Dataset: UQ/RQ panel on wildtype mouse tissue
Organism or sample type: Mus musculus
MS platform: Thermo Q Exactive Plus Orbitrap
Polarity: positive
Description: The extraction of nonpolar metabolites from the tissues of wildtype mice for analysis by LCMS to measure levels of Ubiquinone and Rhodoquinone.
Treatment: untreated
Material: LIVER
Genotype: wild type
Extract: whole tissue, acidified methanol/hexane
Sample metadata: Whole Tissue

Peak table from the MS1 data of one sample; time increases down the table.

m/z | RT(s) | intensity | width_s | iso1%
600.510 | 143 | 1.9e4 | 2 | -
858.504 | 143 | 2.4e4 | 5 | -
600.502 | 144 | 1.8e4 | 8 | -
868.502 | 144 | 1.8e4 | 7 | 65
731.544 | 144 | 5.4e4 | 2 | -
890.586 | 144 | 3.3e4 | 8 | -
630.553 | 146 | 5.1e4 | 120 | -
858.501 | 146 | 2.5e4 | 3 | -
881.507 | 146 | 1.9e4 | 15 | -
731.522 | 147 | 5.6e4 | 4 | -
860.506 | 147 | 2.5e4 | 12 | -
798.554 | 147 | 2.1e4 | 4 | -
858.506 | 148 | 2.5e4 | 3 | -
704.568 | 148 | 1.8e4 | 2 | -
852.536 | 148 | 3.4e4 | 7 | -
857.603 | 148 | 3.3e4 | 27 | -
731.544 | 149 | 5.3e4 | 1 | -
861.524 | 149 | 1.8e4 | 2 | -
774.596 | 149 | 2.2e4 | 3 | -
868.506 | 150 | 1.9e4 | 4 | -
878.566 | 151 | 2.5e4 | 13 | -
731.523 | 151 | 6.0e4 | 2 | -
798.560 | 151 | 1.7e4 | 3 | -
890.579 | 152 | 2.6e4 | 10 | -
731.523 | 152 | 5.9e4 | 9 | -
789.624 | 152 | 2.0e4 | 6 | -
731.544 | 153 | 5.9e4 | 1 | -
774.597 | 153 | 2.0e4 | 3 | -
858.490 | 153 | 1.9e4 | 2 | -
861.533 | 154 | 1.9e4 | 6 | -
826.541 | 154 | 2.1e4 | 7 | -
731.543 | 154 | 5.2e4 | 1 | -
881.497 | 154 | 2.1e4 | 4 | -
768.847 | 154 | 2.0e4 | 6 | -
858.500 | 155 | 2.2e4 | 8 | -
868.505 | 155 | 1.7e4 | 4 | -
774.590 | 156 | 1.8e4 | 1 | -
600.511 | 156 | 1.8e4 | 2 | -
815.547 | 156 | 2.4e4 | 16 | -
773.586 | 156 | 2.4e4 | 39 | -
